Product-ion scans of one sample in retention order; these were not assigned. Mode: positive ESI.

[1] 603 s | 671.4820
strong (>30%): 671.4813
medium (5-30%): 250.1312 311.2916 261.2209 249.1481 81.0655 145.1114 202.1102 91.0495 360.3272 184.8814 333.1992 523.5983 576.4949 170.0880 177.1072 263.1619 345.0736

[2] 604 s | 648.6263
strong (>30%): 264.2662 645.4734 265.2806 184.0708
medium (5-30%): 252.2691 646.4783 282.2830 646.6226 291.2129 253.2758 461.2632 135.1149 230.2608 335.2231 345.2183 463.3448 352.2904 479.2473

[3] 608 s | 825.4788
strong (>30%): 184.0696 305.9783
medium (5-30%): 757.5499 763.4830 756.5450 825.4803 289.9796 697.4786 146.9928 185.0780 99.0426 133.0845 264.2988 120.9644 821.5281 263.2334 303.9935 648.4634

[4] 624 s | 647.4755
strong (>30%): 264.2678 647.4816
medium (5-30%): 184.0680 645.4784 282.2754 252.2660 314.2690 262.2635 335.2128 149.1336 537.3691 224.7796 135.1079 265.1851 539.3781 645.8915 318.0334 392.2619

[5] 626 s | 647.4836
strong (>30%): 647.4813 264.2680 283.2765 282.2775
medium (5-30%): 335.2213 630.6273 184.0727 252.2623 247.1424 505.3589 523.3105 254.2747 356.2882 237.0838 645.4780 410.3502 404.3280 557.3650

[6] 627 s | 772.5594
strong (>30%): 184.0719
medium (5-30%): 184.1005 627.5233 770.5993 146.0072 164.0055 197.0751 475.3129 124.0987 282.1306 563.5428 769.5833 710.5412 590.5502
weak (<5%): 330.2898 580.5112 347.2586 613.5425

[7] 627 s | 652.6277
strong (>30%): 264.2679 265.2709 184.0727 282.2825 252.2696
medium (5-30%): 253.2681 649.5238 392.2209 649.6031 268.2970 226.9530 236.2493 619.5299 150.1315 232.2696 239.1026 182.1817 427.3151

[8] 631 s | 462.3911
strong (>30%): 421.3502 420.3450 160.9818 242.2784 199.0705 105.0020 394.3446 264.9949 210.0962 249.1619 460.4751 85.0974 127.0679 198.0341 336.3133 391.4170 173.1044 182.0819

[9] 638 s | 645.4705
strong (>30%): 645.4681 264.2650
medium (5-30%): 507.3987 643.5444 334.2065 313.2729 314.2740 166.0936 335.2239 337.2207 293.2070 547.4180 642.2793 136.0870 253.2711 522.5992 583.3227 307.9297

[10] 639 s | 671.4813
strong (>30%): 671.4816
medium (5-30%): 109.0991 312.2960 305.2243 273.2372 167.1143 124.0843 668.3514 159.1098 312.0448 615.5082 364.0952 120.0105 165.1109 334.1978 585.5845 643.4821 162.0526

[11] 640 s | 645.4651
strong (>30%): 645.4639 264.2621
medium (5-30%): 333.1967 313.2736 282.2771 136.0636 209.8185 337.2672 420.2399 252.2658 277.2013 335.2210 362.0611 389.2223 378.3542 166.0880 336.2348 213.2388

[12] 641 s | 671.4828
strong (>30%): 671.4794
medium (5-30%): 333.2028 340.2880 669.4651 339.2914 559.3836 341.3025 283.2580 669.6013 389.2393 503.3555 294.2120 669.3956 129.0491 133.0842 467.3834 211.1713 306.3160

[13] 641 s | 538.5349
strong (>30%): 282.2766 536.6088
medium (5-30%): 299.3047 281.2887 283.2771 300.3005 281.3241 80.0538 133.0844 95.0821 242.8469 310.3057 428.8210 176.0585 265.2719 151.9676 536.4371 93.0656

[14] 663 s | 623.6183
strong (>30%): 264.2666 265.2698
medium (5-30%): 282.2803 193.1271 77.0379 264.8749 253.2691 383.3373 267.0048 297.2730 429.3334 620.5886 620.6760 167.1485 226.9461 230.1949 251.2307 508.5441

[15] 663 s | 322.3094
strong (>30%): 322.3103
medium (5-30%): 97.0556 320.1723 110.0638 150.1040 237.0862 320.2214 138.0937 214.1232 188.0935 160.1176 239.1722 190.0315 168.0827 307.1458 265.1175 300.0968 273.2450

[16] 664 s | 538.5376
strong (>30%): 282.2783 536.6066
medium (5-30%): 281.3007 264.2724 283.2797 256.2623 494.3692 520.5782 407.1578 265.2534 536.7411 254.2419 271.3162 240.9185 299.2983 383.3370 469.4029 410.1919

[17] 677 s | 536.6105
strong (>30%): 282.2800 536.6080
medium (5-30%): 299.3062 281.2943 341.2196 494.5612 263.2823 283.2796 190.0207 406.3042 310.3106 472.6866 158.0166 283.3194 327.1744 437.3741 371.2134 284.2986

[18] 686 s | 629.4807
strong (>30%): 629.4800
medium (5-30%): 317.2134 339.2959 600.7125 373.8988 107.0436 219.1225 317.3141 153.1064 279.2345 227.0889 226.9421 265.2527 314.2773 608.5972 219.0489 353.2315 176.0647

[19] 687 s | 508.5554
strong (>30%): 508.5549 264.2705
medium (5-30%): 505.3291 236.2345 242.2916 256.2617 190.0279 254.2448 176.0637 254.2778 283.2602 379.7799 308.3344 252.2675 284.3434 258.2991 345.2370 438.1016

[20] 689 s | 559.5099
strong (>30%): 559.5148 322.3463
medium (5-30%): 370.3449 168.0363 184.8996 104.0032 307.2863 557.5788 218.9144 87.0980 162.0435 89.0551 204.1295 254.1168 515.3096 120.0036 418.3701 356.3257

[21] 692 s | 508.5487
strong (>30%): 508.5489
medium (5-30%): 264.2678 256.2680 492.5512 254.2837 284.2939 240.2711 466.4018 243.2911 285.2937 176.0616 189.9768 249.0707 284.3275 314.7844 304.7849 490.5385 255.1975

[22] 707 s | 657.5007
strong (>30%): 657.5080
medium (5-30%): 655.4857 421.4140 136.1191 264.2623 133.0840 170.1215 200.9585 111.1134 139.0829 233.0223 487.3523 467.5375 574.9343 135.0774 597.0404 325.2982 375.2976

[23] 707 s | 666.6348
strong (>30%): 264.2656
medium (5-30%): 252.2635 631.6207 283.2544 282.2722 560.1306 265.2643 649.6129 295.2149 211.0959 226.9501 633.5207 135.1121 149.8355 256.1496 297.8680 663.4715 257.2651

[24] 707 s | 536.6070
strong (>30%): 536.6063 282.2764
medium (5-30%): 282.3152 264.2652 268.2974 299.3041 299.0559 280.2607 517.3294 281.2906 263.2321 281.0700 534.5579 449.3167 95.0667 228.0449 283.3108 212.2352

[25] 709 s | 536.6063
strong (>30%): 282.2769 536.6066
medium (5-30%): 264.2666 256.2679 282.3091 257.2738 158.0206 162.9946 280.2243 265.2674 304.0962 94.0807 475.0593 239.9739 534.3229 262.2478 268.2975 324.3701

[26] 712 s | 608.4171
strong (>30%): 608.4145
medium (5-30%): 313.2776 284.2860 336.3738 153.0577 166.0959 326.7922 606.6540 590.6022 606.3945 165.1135 471.3590 278.2452 287.0919 442.3213 291.2091 129.0673 247.2410

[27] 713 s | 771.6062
strong (>30%): 771.6076 184.0710
medium (5-30%): 769.5781 489.3474 627.5452 196.0965 164.0060 515.3715 490.3525 86.0902 233.0775 632.5197 769.0682 600.4711 135.0985 125.1297 319.2252 132.0977

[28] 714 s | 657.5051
strong (>30%): 657.5054
medium (5-30%): 319.2264 339.2840 320.2184 169.1047
weak (<5%): 210.0524 321.2446 111.0782 375.2508 516.5952 139.1093 263.1496 535.4656 109.0946 342.3067 498.4627 561.0459 619.5111

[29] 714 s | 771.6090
strong (>30%): 771.6088
medium (5-30%): 195.1022 627.5260 578.5211 184.0721 769.5771 599.4979 712.5212 589.3928 549.4852 313.2761 544.3944 134.1022 633.6032 110.1019 768.7168 326.8754 467.2342

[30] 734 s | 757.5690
strong (>30%): 184.0714
medium (5-30%): 184.8868 755.6517 755.5505 313.2683 317.2214 573.4865 352.9056 146.9807 611.3828 500.3229 618.5429 611.4542 168.8872 185.0881 552.4889 397.3604 617.5100

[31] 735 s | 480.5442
strong (>30%): 480.5470
medium (5-30%): 256.2596 254.2840 256.3161 285.8093 124.8405 365.8799 226.8010 233.9609 477.3500 431.2236 460.0285 258.3112 205.9632 304.7242 153.0525 136.0264 312.0305

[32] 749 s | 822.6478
strong (>30%): 822.6526
medium (5-30%): 509.4002 819.6033 628.6049 101.0738 688.9807 469.0577 754.5637 515.8409 145.0963 243.2153 164.0034 521.3776 537.6437 169.1553 352.9076 397.3530 758.5991

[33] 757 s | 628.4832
strong (>30%): 560.4972 561.5018
medium (5-30%): 288.9543 626.5817 222.1909 339.2979 249.2488 424.9115 501.7385 133.0614 203.9630 526.4777 233.0230 283.0074 162.9977 265.1007 162.0499 625.6049

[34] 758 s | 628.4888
strong (>30%): 560.4984 561.5049
medium (5-30%): 313.2787 166.1017 434.8958 560.5786 186.9042 356.2463 562.5128 147.0077 243.0432 264.9236 558.9632 333.1925 377.2010 326.7755 563.4890 560.8871

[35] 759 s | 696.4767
strong (>30%): 560.5016
medium (5-30%): 561.5073 562.5040 151.0119 87.0415 694.7660 560.6155 578.5233 362.9154 693.5754 560.8317 533.4595 637.3845 373.7387 356.0031 383.3224 694.6306 353.9133

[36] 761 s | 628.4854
strong (>30%): 560.4977 561.4991
medium (5-30%): 562.5034 563.5068
weak (<5%): 337.2806 438.2795 167.0941 563.9118 282.3257 560.4146 371.1050 401.8116 558.4858 341.3618 193.0575 256.7106 313.2808 160.8853

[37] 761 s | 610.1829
strong (>30%): 355.0668 221.0823 356.0694 299.0601 285.0070 357.0626
medium (5-30%): 149.0423 418.9990 281.0491 373.0792 239.0935 286.0048 147.0647 303.0152 240.0989 223.0784 267.0014 167.0526

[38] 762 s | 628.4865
strong (>30%): 560.4982 561.4999
medium (5-30%): 562.4987
weak (<5%): 560.6011 198.9715 319.3070 226.9513 298.9882 570.4164 560.5927 154.1541 313.2756 465.5120 198.9183 626.5643 176.0613 245.2290 257.2491

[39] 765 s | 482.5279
strong (>30%): 480.5481 482.5309
medium (5-30%): 254.2819 282.3053 227.2514 226.2511 107.0837 261.1318 270.3068 296.3296 146.8870 465.5156 464.5144 85.0973 339.3710 184.8928 127.1461 176.0615

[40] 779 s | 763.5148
strong (>30%): 101.0679 184.0720
medium (5-30%): 158.9613 164.0085 760.4816 131.1153 226.9480 723.4731 761.5912 97.0704 759.6268 743.5634 301.0140 98.0955 424.9705 100.0962 120.9626 145.9923

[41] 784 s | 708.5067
strong (>30%): 607.3855 551.3224 663.4456 608.3892 552.3262 495.2647 664.4517
medium (5-30%): 440.2012 553.3412 665.4450 184.0704 496.2692 182.1769 256.2287 439.1985 704.6288 606.5143 605.9172

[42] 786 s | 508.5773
strong (>30%): 508.5777
medium (5-30%): 346.7780 282.3078 471.3521 244.2231 199.0882 173.0609 244.1393 284.2981 162.9933 366.3199 90.9694 492.5385 184.9751 220.0074 303.1429 396.0598 184.8769

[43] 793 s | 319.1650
strong (>30%): 319.1639 213.1125 278.1384
medium (5-30%): 214.1123 237.1102 212.1068 178.1279 215.0696 239.1081 176.0803 287.1265 197.0799 107.0568 229.1134 238.1105 173.0990 236.1082 172.0857

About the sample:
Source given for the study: Homo sapiens
MS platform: maXis
Preparation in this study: Sputum-derived communities cultured in tubes, sectioned by depth, extracted with solvent; LC-MS/MS on a Bruker maXis.
Material: sputum culture section
Treatment: untreated
Project: 3D WinCF Tubes
Keywords: cystic fibrosis
Accession: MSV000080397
